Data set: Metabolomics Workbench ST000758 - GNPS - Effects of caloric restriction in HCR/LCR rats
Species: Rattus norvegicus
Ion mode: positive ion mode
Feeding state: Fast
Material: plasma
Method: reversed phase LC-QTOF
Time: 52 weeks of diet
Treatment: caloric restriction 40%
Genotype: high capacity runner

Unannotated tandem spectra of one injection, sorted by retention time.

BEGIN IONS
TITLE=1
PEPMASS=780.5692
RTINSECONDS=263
184.074 4
383.338 1
573.492 1
579.501 1
597.505 15
721.497 13
756.551 2
762.549 1
778.046 1
780.568 100
END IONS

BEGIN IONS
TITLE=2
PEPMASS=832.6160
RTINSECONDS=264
184.073 18
756.554 100
774.562 65
814.551 7
END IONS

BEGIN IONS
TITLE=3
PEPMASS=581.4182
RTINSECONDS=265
88.113 4
104.106 10
149.136 4
161.133 4
175.145 6
184.073 42
185.078 9
211.058 10
212.061 10
363.168 8
369.351 87
383.330 100
383.367 12
384.373 45
521.346 6
521.376 5
563.423 35
579.567 4
END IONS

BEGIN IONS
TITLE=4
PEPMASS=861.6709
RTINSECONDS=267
184.073 20
756.552 100
774.561 81
802.447 6
802.490 3
843.592 10
END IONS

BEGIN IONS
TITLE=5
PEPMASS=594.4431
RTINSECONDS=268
125.001 1
184.073 35
256.956 1
355.334 3
365.335 1
369.346 2
383.331 20
384.332 17
391.292 2
487.067 1
499.386 2
536.405 1
559.440 1
576.398 1
576.439 4
577.459 1
594.444 100
END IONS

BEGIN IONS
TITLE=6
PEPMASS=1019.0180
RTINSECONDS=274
343.351 5
344.351 100
681.686 93
1019.017 16
END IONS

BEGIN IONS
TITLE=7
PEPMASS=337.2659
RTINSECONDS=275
149.025 70
301.246 100
END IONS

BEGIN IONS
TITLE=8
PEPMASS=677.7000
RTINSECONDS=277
304.309 5
321.315 6
322.319 10
323.322 5
338.343 51
339.346 100
340.349 56
END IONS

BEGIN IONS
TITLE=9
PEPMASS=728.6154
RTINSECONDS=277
113.133 3
149.024 30
167.034 10
261.148 5
279.160 11
391.285 100
END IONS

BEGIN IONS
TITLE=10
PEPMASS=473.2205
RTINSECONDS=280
147.020 16
147.117 4
165.032 6
210.994 4
229.005 6
249.068 4
305.033 9
305.131 9
361.098 13
361.194 23
417.160 100
417.257 12
473.223 42
END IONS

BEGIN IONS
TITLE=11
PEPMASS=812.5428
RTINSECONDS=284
184.074 13
621.317 1
794.564 34
812.548 100
END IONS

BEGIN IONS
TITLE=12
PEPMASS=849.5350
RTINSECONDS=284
163.112 7
184.074 19
219.175 47
304.093 6
322.107 3
410.173 9
428.147 3
466.236 12
484.210 3
516.173 3
534.188 19
540.269 3
590.248 16
618.317 6
646.312 19
674.377 4
814.505 12
831.570 100
END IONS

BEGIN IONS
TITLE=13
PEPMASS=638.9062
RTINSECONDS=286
215.143 6
223.052 18
271.207 14
279.115 19
280.118 3
297.125 3
335.178 21
336.182 5
397.060 7
433.155 4
453.123 30
454.128 7
509.186 81
510.189 28
565.248 56
566.252 27
621.309 100
622.314 86
END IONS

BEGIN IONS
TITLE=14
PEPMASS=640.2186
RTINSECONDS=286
223.053 4
224.056 3
272.210 3
279.116 4
280.119 5
335.178 4
336.182 6
337.184 5
454.127 7
455.130 8
509.186 4
510.190 21
511.193 29
566.252 11
567.255 31
622.315 13
623.316 100
END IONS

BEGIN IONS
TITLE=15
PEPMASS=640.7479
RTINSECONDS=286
223.052 4
224.055 4
272.209 3
279.115 4
280.118 4
335.178 3
336.182 5
337.184 4
454.126 7
455.129 9
509.186 3
510.189 21
511.192 35
566.252 9
567.254 33
622.312 5
623.315 100
624.324 4
END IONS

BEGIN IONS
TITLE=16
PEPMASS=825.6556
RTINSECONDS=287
184.074 29
807.573 100
END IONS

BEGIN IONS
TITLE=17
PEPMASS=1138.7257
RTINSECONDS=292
565.247 6
621.309 100
638.335 56
1138.723 22
END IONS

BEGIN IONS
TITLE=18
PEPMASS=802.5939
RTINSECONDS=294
184.074 18
369.353 4
784.586 100
802.595 46
END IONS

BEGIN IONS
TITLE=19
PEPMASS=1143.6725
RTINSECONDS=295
523.374 18
643.294 73
1143.681 100
END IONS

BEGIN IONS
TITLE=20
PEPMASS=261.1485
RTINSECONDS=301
56.968 4
98.975 100
99.984 23
116.986 8
140.002 35
141.007 23
141.041 33
158.012 12
158.997 20
159.031 14
160.002 21
160.020 5
160.040 7
177.040 15
178.010 17
200.065 5
201.065 8
201.097 4
END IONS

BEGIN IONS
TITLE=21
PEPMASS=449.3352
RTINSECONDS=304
59.063 84
350.337 4
426.376 4
449.339 100
END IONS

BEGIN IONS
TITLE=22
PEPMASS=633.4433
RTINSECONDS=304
265.111 13
368.334 8
369.348 61
370.340 5
383.335 100
506.373 5
616.180 3
616.430 7
631.406 13
END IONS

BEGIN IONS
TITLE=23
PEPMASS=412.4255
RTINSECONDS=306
59.062 55
111.115 6
149.025 30
150.028 17
151.029 3
249.073 4
341.176 5
377.197 37
395.234 22
395.354 5
395.391 100
403.262 5
END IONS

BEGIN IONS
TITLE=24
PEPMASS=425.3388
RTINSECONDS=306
57.073 8
133.088 2
135.080 2
149.096 6
163.074 2
205.161 12
233.039 3
233.154 3
239.149 2
240.155 3
257.117 15
313.179 58
351.227 2
353.212 3
365.202 4
365.329 4
369.242 48
425.334 100
END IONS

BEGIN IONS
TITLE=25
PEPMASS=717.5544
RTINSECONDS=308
184.074 27
317.213 2
331.197 2
339.282 1
369.330 1
369.352 7
370.351 2
383.329 10
384.319 1
467.375 2
657.388 1
659.488 1
661.314 1
661.343 1
664.500 2
682.538 1
699.503 2
699.531 2
717.550 100
END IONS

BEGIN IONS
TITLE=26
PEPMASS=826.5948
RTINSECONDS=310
184.073 18
767.514 4
808.584 100
826.592 68
END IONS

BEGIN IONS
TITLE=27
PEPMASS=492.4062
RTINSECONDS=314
88.109 4
102.129 77
251.047 26
269.175 7
307.107 44
363.169 60
363.200 6
411.087 8
419.223 16
419.240 33
475.299 100
492.404 32
END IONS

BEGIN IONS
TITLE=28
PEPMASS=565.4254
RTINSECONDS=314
181.048 4
285.246 5
369.344 8
383.332 100
509.181 9
565.422 25
END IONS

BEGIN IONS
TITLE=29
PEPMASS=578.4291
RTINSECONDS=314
59.063 33
102.138 5
117.054 8
159.108 13
247.243 11
367.338 100
369.346 55
384.342 3
385.347 66
537.387 52
543.403 20
561.400 12
END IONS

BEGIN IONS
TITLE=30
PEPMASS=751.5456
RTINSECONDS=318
184.072 6
333.198 2
365.190 3
367.332 4
368.349 6
369.353 17
370.352 3
383.212 2
383.331 46
384.333 8
401.334 3
413.273 2
697.518 2
698.488 2
715.533 3
716.524 2
716.552 2
721.552 2
733.535 15
734.546 5
751.552 100
END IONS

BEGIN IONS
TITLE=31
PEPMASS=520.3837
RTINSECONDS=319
93.073 4
108.046 13
147.119 5
148.122 3
151.151 5
152.038 21
161.131 9
175.149 5
184.067 4
215.180 6
259.236 3
287.272 7
307.117 5
351.293 4
369.350 100
386.348 8
387.358 10
485.389 3
502.324 5
503.335 8
503.364 6
503.389 10
520.387 37
END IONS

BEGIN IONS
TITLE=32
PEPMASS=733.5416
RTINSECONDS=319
161.134 4
184.073 4
333.207 2
367.336 4
369.353 22
370.353 8
383.331 41
384.339 7
613.398 2
677.263 3
677.294 53
697.517 21
715.526 5
716.499 18
733.550 100
END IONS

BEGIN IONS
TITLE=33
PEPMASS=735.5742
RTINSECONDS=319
109.098 3
121.099 9
135.115 6
147.119 3
161.134 5
175.152 4
189.164 3
199.138 3
213.147 6
243.210 5
349.195 7
367.208 21
367.329 3
369.352 100
383.328 25
383.347 5
384.340 11
617.174 4
678.305 6
679.309 16
717.544 22
717.578 3
718.525 6
END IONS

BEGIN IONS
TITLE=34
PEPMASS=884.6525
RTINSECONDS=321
184.073 13
808.583 100
822.517 4
826.593 70
866.601 5
END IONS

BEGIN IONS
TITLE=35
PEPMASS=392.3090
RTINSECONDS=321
149.023 100
150.027 53
167.035 14
168.037 7
279.164 4
280.163 6
END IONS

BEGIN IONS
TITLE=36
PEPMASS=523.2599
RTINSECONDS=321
107.050 9
117.070 2
129.069 1
131.048 2
131.085 4
141.071 1
144.057 2
145.067 2
159.021 8
159.081 33
215.083 9
215.100 2
253.122 5
523.260 100
END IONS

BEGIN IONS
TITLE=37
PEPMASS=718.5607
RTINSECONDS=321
184.076 20
219.170 7
283.275 2
339.288 10
339.308 6
341.305 9
349.191 19
353.228 2
367.326 15
369.330 11
369.358 10
383.328 42
384.334 34
665.511 26
682.520 6
683.491 14
701.442 34
701.492 6
701.520 18
718.556 100
END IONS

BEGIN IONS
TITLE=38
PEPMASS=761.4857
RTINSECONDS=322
163.110 3
179.107 3
184.072 3
219.175 94
520.202 3
526.288 5
575.270 3
576.273 4
630.291 3
632.335 40
688.390 43
726.532 3
744.459 32
761.481 100
END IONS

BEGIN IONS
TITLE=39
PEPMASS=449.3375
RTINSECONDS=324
59.063 88
432.356 16
449.340 100
END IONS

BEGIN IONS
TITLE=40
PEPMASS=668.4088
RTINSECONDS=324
159.082 11
163.115 3
215.143 8
231.078 6
251.103 4
253.121 9
309.182 4
533.422 6
539.259 15
595.318 68
633.498 3
651.376 100
668.400 9
END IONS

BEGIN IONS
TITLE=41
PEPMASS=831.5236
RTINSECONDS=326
184.074 7
219.175 10
350.171 5
378.170 2
568.337 8
772.514 3
786.504 73
813.611 34
831.531 100
END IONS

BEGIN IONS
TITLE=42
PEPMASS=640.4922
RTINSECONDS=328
175.147 7
219.100 6
237.113 11
257.230 3
287.278 3
313.270 5
367.336 3
369.351 100
455.137 4
467.380 3
510.188 3
511.191 18
567.243 13
587.460 12
605.449 5
605.458 6
605.486 10
623.321 59
623.360 26
623.512 4
640.502 86
END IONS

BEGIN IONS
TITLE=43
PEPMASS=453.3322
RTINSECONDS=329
88.112 3
102.127 1
187.036 28
407.346 2
435.383 9
435.412 3
453.333 100
END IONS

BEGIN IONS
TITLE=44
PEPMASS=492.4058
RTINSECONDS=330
102.128 100
165.090 5
251.046 16
307.110 24
307.128 4
362.006 4
363.171 51
369.220 4
419.238 42
429.365 9
431.369 6
447.335 6
475.292 56
492.407 60
END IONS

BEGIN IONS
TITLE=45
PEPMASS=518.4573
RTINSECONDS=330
88.114 43
159.116 2
167.071 2
367.333 21
385.349 17
431.353 14
516.792 2
518.456 100
END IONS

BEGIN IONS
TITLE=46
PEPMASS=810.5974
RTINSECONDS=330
184.073 19
369.352 3
792.589 61
810.594 100
END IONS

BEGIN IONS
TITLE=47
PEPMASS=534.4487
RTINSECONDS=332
88.113 100
102.130 5
143.117 3
391.296 4
397.050 7
419.227 9
499.401 6
517.346 10
517.432 7
534.455 98
END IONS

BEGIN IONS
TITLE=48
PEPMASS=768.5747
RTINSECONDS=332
347.186 7
365.198 11
367.338 19
369.353 98
383.208 7
383.331 26
384.337 3
715.531 6
733.546 25
750.545 4
751.545 12
768.574 100
END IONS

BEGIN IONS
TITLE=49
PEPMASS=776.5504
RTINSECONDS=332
184.074 5
223.064 5
266.999 5
268.978 1
281.051 12
285.007 2
297.084 5
299.063 2
313.146 1
341.019 14
355.070 30
359.029 3
369.351 1
371.102 29
389.110 2
415.034 4
429.092 18
445.122 16
503.112 11
519.146 4
593.456 1
689.562 3
717.446 1
725.166 1
741.200 12
741.553 1
758.544 3
776.553 100
END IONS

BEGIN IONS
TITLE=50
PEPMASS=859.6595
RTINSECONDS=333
184.073 10
185.075 1
413.268 26
469.326 5
469.364 5
799.557 1
801.576 1
823.599 1
841.572 2
841.608 1
841.661 1
859.662 100
END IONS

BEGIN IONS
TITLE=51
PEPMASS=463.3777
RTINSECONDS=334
131.099 3
135.084 2
165.089 4
177.089 21
341.172 4
342.187 7
360.050 7
403.351 33
427.348 15
430.072 8
433.274 23
445.370 62
446.127 14
446.362 8
463.374 100
END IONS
